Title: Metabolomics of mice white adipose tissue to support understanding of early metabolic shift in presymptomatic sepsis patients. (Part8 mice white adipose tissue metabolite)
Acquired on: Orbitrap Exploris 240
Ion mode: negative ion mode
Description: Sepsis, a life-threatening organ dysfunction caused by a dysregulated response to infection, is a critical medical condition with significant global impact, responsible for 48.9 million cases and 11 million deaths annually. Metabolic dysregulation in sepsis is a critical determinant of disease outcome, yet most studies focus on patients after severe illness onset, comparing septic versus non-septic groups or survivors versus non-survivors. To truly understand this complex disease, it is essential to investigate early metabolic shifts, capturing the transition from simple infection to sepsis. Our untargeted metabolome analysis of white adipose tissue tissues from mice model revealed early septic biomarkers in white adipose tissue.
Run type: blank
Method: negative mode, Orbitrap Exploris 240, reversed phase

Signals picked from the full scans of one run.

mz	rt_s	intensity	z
176.979	392	3.4e4	-
299.825	393	2.8e4	-
275.880	393	6.9e4	-
154.974	393	4.4e4	-
195.904	393	3.6e4	-
394.903	393	2.6e4	-
355.849	393	2.4e4	-
297.827	394	7.9e4	-
232.859	394	2.5e4	-
214.880	395	3.7e4	-
316.801	395	1.1e5	-
199.887	395	5.5e4	-
767.251	395	4.6e4	-
174.865	395	4.2e4	-
143.865	395	4.0e4	-
293.897	395	3.2e4	-
214.926	395	2.7e4	-
136.872	396	4.5e4	-
184.856	397	4.4e4	-
303.926	397	3.8e4	-
216.870	397	3.2e4	-
305.861	397	2.8e4	-
747.693	397	2.5e4	-
126.874	398	4.5e4	-
281.902	398	4.2e4	-
165.894	398	2.4e4	-
235.858	399	9.3e4	-
185.875	399	7.5e4	-
228.908	399	4.0e4	-
173.876	399	3.2e4	-
124.891	399	3.0e4	-
162.933	399	2.4e4	-
456.788	399	2.6e4	-
218.817	400	2.7e4	-
130.944	401	9.1e4	-
187.842	401	3.7e4	-
341.935	401	6.1e4	-
225.008	401	3.6e4	-
93.909	401	3.2e4	-
333.903	402	2.6e4	-
